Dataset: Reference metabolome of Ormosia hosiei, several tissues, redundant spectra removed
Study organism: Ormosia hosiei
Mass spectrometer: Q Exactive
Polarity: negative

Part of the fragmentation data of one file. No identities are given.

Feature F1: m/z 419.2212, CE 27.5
59.0126 / 16
61.9871 / 4
141.9821 / 100
267.0684 / 5
307.0632 / 5
361.1089 / 20
362.1147 / 5
391.1560 / 5
401.1425 / 5

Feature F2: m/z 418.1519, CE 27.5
61.9872 / 100

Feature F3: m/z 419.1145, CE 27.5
59.0127 / 3
61.9871 / 2
65.0384 / 3
78.9579 / 15
96.9685 / 2
107.0493 / 3
109.0285 / 11
131.0493 / 3
133.0288 / 16
175.0759 / 4
199.0761 / 5
201.0192 / 13
241.0871 / 8
243.0664 / 8
267.0669 / 3
285.0776 / 10
377.1030 / 5
419.1134 / 100

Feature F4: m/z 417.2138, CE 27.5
59.0126 / 100

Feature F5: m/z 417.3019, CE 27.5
57.0334 / 4
59.0127 / 4
78.9580 / 7
85.0649 / 2
96.9687 / 1
135.0443 / 2
138.9093 / 1
152.9952 / 14
315.2320 / 1
331.2668 / 1
335.1270 / 2
341.2472 / 2
355.2651 / 6
356.2691 / 1
357.2807 / 21
358.2846 / 2
373.3113 / 4
417.3020 / 100

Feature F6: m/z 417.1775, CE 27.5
57.0334 / 13
59.0126 / 100
61.9872 / 32
71.0127 / 60
73.0284 / 19
85.0284 / 26
89.0233 / 8
99.0079 / 11
99.0442 / 13
101.0235 / 38
111.0443 / 19
113.0236 / 26
121.0285 / 10
139.0757 / 36
159.0296 / 8
161.0450 / 91
195.1027 / 12
357.1559 / 37

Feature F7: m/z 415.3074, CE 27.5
59.0126 / 100

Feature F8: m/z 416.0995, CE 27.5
59.0126 / 3
61.9872 / 100
353.1034 / 19

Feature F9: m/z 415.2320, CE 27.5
59.0127 / 4
74.9899 / 6
77.0055 / 77
337.2180 / 100
338.2213 / 14
415.2339 / 19

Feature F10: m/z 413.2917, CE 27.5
59.0126 / 100

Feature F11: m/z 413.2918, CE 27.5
59.0126 / 100

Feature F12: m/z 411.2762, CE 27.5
59.0126 / 100

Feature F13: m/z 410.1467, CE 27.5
119.0494 / 100
120.0526 / 4
128.0346 / 7
145.0290 / 5
162.0555 / 3
248.0931 / 62
249.0964 / 5
410.1466 / 8

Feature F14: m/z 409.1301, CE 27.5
59.0126 / 17
115.9199 / 46
116.9199 / 3
148.0161 / 5
149.0240 / 2
150.0317 / 5
199.0763 / 3
323.0575 / 3
364.0961 / 11
365.1008 / 2
375.0883 / 3
376.0960 / 25
377.1012 / 4
391.1197 / 23
392.1230 / 3
394.1065 / 28
395.1118 / 3
409.1301 / 100

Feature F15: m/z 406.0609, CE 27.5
59.0127 / 19
61.9872 / 6
71.0128 / 4
79.9563 / 18
100.0029 / 7
117.0338 / 7
119.0495 / 75
120.0526 / 3
134.0604 / 9
145.0289 / 37
163.0397 / 15
180.0668 / 5
206.0460 / 19
214.0183 / 8
282.1150 / 13
326.1035 / 5
362.0711 / 5
406.0612 / 100

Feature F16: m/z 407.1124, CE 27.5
59.0126 / 100
61.0771 / 8
61.9871 / 33
71.0127 / 48
73.0285 / 12
85.0283 / 12
89.0236 / 28
90.9617 / 9
101.0234 / 23
113.0236 / 18
119.0344 / 17
119.0495 / 14
125.0235 / 9
194.0596 / 13
197.0459 / 10
209.0818 / 28
281.9687 / 9
347.1696 / 18

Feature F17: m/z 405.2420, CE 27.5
59.0127 / 100
61.9871 / 37
71.0131 / 19
80.9159 / 12
89.0235 / 13
96.9592 / 24
101.9101 / 11
114.0385 / 11
253.7346 / 12
282.2849 / 13

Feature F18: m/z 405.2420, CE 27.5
59.0127 / 100
61.9871 / 37
71.0131 / 19
80.9159 / 12
89.0235 / 13
96.9592 / 24
101.9101 / 11
114.0385 / 11
253.7346 / 12
282.2849 / 13

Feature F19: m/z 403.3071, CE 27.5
59.0126 / 100
61.9871 / 9
213.1861 / 5
343.2855 / 3

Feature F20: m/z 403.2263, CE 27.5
59.0126 / 63
61.9871 / 100
67.0467 / 9
87.0079 / 16
89.0235 / 10
95.0491 / 9
112.1540 / 8
199.0773 / 10
241.0879 / 19
293.0261 / 10
330.0556 / 13
361.1097 / 22

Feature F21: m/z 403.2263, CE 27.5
59.0127 / 28
61.9871 / 31
67.0175 / 8
109.0281 / 12
133.0287 / 34
135.0436 / 15
155.0852 / 9
157.0652 / 20
161.0236 / 8
199.0763 / 100
200.0786 / 9
223.0751 / 14
241.0878 / 19
301.0851 / 8
317.1175 / 8
359.0939 / 19
361.1093 / 78
362.1093 / 14

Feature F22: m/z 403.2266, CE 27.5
59.0127 / 73
61.0684 / 9
61.9871 / 100
71.0126 / 14
120.9313 / 10
141.0174 / 13
163.8841 / 10
239.1946 / 11
295.2374 / 10
376.1789 / 11

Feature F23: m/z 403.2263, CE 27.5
51.0224 / 12
59.0126 / 100
61.9873 / 81
85.0280 / 14
241.0515 / 27

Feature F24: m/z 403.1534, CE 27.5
59.0127 / 9
61.9872 / 9
71.0127 / 3
72.9920 / 4
113.9950 / 16
156.0059 / 4
174.0166 / 100
179.0347 / 4
180.0427 / 5
209.0826 / 6
307.1557 / 50
308.1588 / 4
367.1773 / 11
385.2601 / 4
403.1514 / 5

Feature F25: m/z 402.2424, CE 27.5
78.9579 / 100
96.9686 / 14
402.2417 / 29

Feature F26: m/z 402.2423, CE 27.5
78.9579 / 100
96.9686 / 13
402.2418 / 28

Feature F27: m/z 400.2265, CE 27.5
78.9579 / 100
96.9686 / 13
400.2265 / 25

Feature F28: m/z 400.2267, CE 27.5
78.9579 / 100
96.9686 / 12
400.2266 / 25

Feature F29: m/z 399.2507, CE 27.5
59.0126 / 32
60.0159 / 4
61.9872 / 100
70.0199 / 4

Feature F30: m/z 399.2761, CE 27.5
59.0126 / 100

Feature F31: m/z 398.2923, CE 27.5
59.0126 / 100
61.9872 / 10
320.2597 / 4
338.2706 / 7

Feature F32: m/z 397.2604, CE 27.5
59.0127 / 100

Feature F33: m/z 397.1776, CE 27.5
83.0604 / 2
93.0335 / 13
96.9921 / 2
119.0494 / 44
131.0497 / 3
133.0650 / 2
143.0495 / 11
163.0394 / 10
210.0683 / 5
211.0762 / 41
212.0802 / 3
233.1294 / 12
235.0776 / 2
237.0925 / 4
247.1460 / 2
265.0871 / 7
353.1869 / 3
397.1774 / 100

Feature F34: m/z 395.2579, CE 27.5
55.0156 / 15
59.0126 / 100
61.9870 / 58
70.0848 / 49
70.0889 / 38
71.0126 / 41
113.0237 / 21
119.0494 / 26
149.1067 / 17
159.0062 / 16
166.9618 / 15
219.9930 / 15
293.0806 / 17
351.1229 / 31
354.1148 / 18
362.0564 / 20

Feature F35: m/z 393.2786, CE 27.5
69.4796 / 31
69.4837 / 100
80.0767 / 16
116.3928 / 16
137.7355 / 19
147.6743 / 18
179.7274 / 17
258.3901 / 17
318.9460 / 19

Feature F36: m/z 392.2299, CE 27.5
61.9872 / 100

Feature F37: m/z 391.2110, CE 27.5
57.0334 / 4
59.0126 / 27
85.0649 / 3
177.1279 / 6
195.1387 / 11
221.1548 / 7
223.1340 / 4
245.1161 / 100
246.1196 / 8
263.1153 / 3
291.1971 / 17
305.1253 / 11
309.2078 / 57
310.2117 / 6
331.1896 / 11
353.1049 / 5

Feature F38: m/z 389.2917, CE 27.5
59.0126 / 100

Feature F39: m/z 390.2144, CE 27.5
61.9872 / 100

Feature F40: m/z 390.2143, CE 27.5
59.0126 / 6
61.9872 / 100

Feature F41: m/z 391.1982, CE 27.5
59.0127 / 100
71.0127 / 5
89.0234 / 6
101.0235 / 3
119.0341 / 3

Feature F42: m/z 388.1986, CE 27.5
59.0126 / 4
61.9872 / 100
325.2024 / 12

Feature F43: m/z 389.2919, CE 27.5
59.0126 / 100

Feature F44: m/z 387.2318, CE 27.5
59.0127 / 100
71.0127 / 28
85.0283 / 23
89.0233 / 25
101.0233 / 21
113.0235 / 25
141.0161 / 29
171.8385 / 17
189.2187 / 21
196.7829 / 17
341.1100 / 24

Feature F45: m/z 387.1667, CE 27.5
59.0126 / 80
71.0127 / 28
72.9919 / 3
85.0284 / 6
89.0234 / 30
101.0234 / 16
113.0236 / 12
119.0342 / 12
161.0448 / 3
163.1122 / 5
179.0558 / 4
207.1026 / 12
387.1666 / 100

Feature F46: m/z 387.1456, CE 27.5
59.0126 / 58
61.9872 / 22
71.0128 / 10
89.0234 / 16
109.0286 / 18
121.0286 / 32
123.0443 / 16
133.0288 / 100
134.0367 / 25
135.0446 / 66
136.0160 / 12
151.0395 / 10
163.0397 / 19
269.0820 / 20
283.0983 / 26
285.1138 / 16
341.1115 / 13
351.0875 / 90

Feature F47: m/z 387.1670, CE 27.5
59.0127 / 82
71.0127 / 23
85.0285 / 4
89.0234 / 20
101.0235 / 14
113.0235 / 8
119.0342 / 7
163.1124 / 6
207.1027 / 12
387.1668 / 100

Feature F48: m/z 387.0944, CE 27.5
59.0127 / 7
71.0127 / 7
85.0284 / 3
89.0234 / 5
93.0336 / 49
113.0236 / 4
137.0238 / 100
138.0272 / 4
249.0619 / 19
387.0909 / 5

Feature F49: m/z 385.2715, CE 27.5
59.0127 / 40
60.0161 / 8
61.0168 / 9
61.9872 / 100

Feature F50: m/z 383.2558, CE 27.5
59.0127 / 42
60.0159 / 6
61.0169 / 11
61.9872 / 100
71.0127 / 3
89.0233 / 4
323.0988 / 4

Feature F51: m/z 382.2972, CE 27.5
59.0126 / 100

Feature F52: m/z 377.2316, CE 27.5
59.0126 / 4
141.1278 / 8
155.1434 / 4
249.2234 / 8
295.2283 / 100
296.2322 / 12
377.2302 / 7

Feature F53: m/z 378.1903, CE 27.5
61.9871 / 100
378.1898 / 5

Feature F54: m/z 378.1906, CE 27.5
61.9872 / 100
293.2130 / 16
378.1906 / 19

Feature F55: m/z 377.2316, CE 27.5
59.0127 / 29
61.9872 / 4
69.9902 / 5
133.0285 / 4
171.1024 / 35
277.2180 / 50
278.2213 / 5
295.2287 / 100
296.2321 / 11
317.2107 / 31
318.2129 / 4
361.1997 / 7
377.2303 / 35

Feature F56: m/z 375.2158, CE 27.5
59.0126 / 26
95.0492 / 35
195.1384 / 11
217.0030 / 7
223.1342 / 9
246.1236 / 13
275.2010 / 4
278.1140 / 87
279.1165 / 5
293.2129 / 100
294.2162 / 10
315.1945 / 24
338.1226 / 9
375.2157 / 6

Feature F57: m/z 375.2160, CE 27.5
59.0126 / 56
71.0490 / 5
217.0030 / 9
223.1702 / 4
235.1704 / 30
275.2020 / 31
293.2129 / 100
294.2159 / 11
375.2159 / 45

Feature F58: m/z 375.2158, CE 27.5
191.1802 / 4
293.2129 / 100
294.2160 / 10
375.2180 / 5

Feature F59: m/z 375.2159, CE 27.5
59.0126 / 52
95.0493 / 3
121.1015 / 29
171.1023 / 69
172.1056 / 4
217.0029 / 7
231.2125 / 5
275.2021 / 100
276.2058 / 9
278.1140 / 11
293.2130 / 93
294.2164 / 11
315.1948 / 47
316.1993 / 4
359.1847 / 12
375.2143 / 53

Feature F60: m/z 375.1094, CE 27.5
57.0334 / 4
59.0126 / 5
83.0491 / 10
85.0284 / 33
101.0599 / 12
109.0286 / 3
109.0652 / 3
127.0393 / 16
127.0755 / 3
133.0287 / 6
145.0864 / 16
161.0238 / 58
177.0553 / 11
195.0661 / 29
213.0767 / 78
214.0801 / 5
303.2180 / 6
375.1092 / 100

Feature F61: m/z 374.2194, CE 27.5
59.0126 / 58
61.9872 / 100
71.0130 / 4
174.9917 / 11
217.0033 / 56

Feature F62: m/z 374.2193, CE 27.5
59.0126 / 7
61.9872 / 100
217.0031 / 7

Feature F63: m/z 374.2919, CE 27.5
59.0126 / 100
174.9916 / 4
217.0032 / 16

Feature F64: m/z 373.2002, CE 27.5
59.0126 / 15
165.1279 / 22
244.1087 / 5
247.2069 / 13
273.1866 / 7
291.1972 / 100
292.2002 / 11
313.1794 / 16
373.2002 / 18

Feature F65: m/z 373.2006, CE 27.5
59.0126 / 20
96.9591 / 17
121.1015 / 17
125.0964 / 7
185.1178 / 14
207.0999 / 4
245.1914 / 7
291.1972 / 62
292.2002 / 7
313.1791 / 100
314.1821 / 11

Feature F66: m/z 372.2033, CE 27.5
59.0126 / 7
61.9872 / 100

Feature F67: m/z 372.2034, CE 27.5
61.9872 / 100

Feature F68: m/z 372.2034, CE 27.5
59.0126 / 4
61.9872 / 100

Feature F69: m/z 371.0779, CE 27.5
61.9872 / 8
121.0287 / 100
122.0321 / 4
179.0345 / 10
371.0777 / 15

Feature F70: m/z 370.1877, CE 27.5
61.9872 / 100
121.0285 / 6
324.0962 / 4
352.0909 / 5

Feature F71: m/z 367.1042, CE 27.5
72.9920 / 74
99.0078 / 11
103.0028 / 32
107.0493 / 14
108.0208 / 52
121.0287 / 26
122.0367 / 18
134.0364 / 8
135.0444 / 11
146.9929 / 32
163.0397 / 12
179.0347 / 51
180.0424 / 12
191.1077 / 16
208.0382 / 9
270.0388 / 32
277.1099 / 10
367.1042 / 100

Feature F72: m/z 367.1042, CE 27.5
72.9920 / 74
99.0078 / 11
103.0028 / 32
107.0493 / 14
108.0208 / 52
121.0287 / 26
122.0367 / 18
134.0364 / 8
135.0444 / 11
146.9929 / 32
163.0397 / 12
179.0347 / 51
180.0424 / 12
191.1077 / 16
208.0382 / 9
270.0388 / 32
277.1099 / 10
367.1042 / 100

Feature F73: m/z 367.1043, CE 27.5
72.9920 / 48
87.0077 / 5
97.0649 / 9
103.0028 / 5
107.0493 / 9
108.0208 / 9
112.0522 / 7
121.0287 / 44
122.0370 / 9
135.0444 / 7
163.0396 / 10
179.0346 / 41
180.0416 / 7
207.0297 / 5
277.1085 / 22
291.0877 / 9
305.1039 / 7
367.1040 / 100

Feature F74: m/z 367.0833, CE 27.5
59.0126 / 5
71.0127 / 3
131.0132 / 5
133.0289 / 11
161.0453 / 3
175.0033 / 33
191.0349 / 6
201.0190 / 12
218.0220 / 7
233.0456 / 36
234.0485 / 3
281.0466 / 3
307.1043 / 5
309.0412 / 26
310.0468 / 4
325.0716 / 4
352.0580 / 4
367.0827 / 100
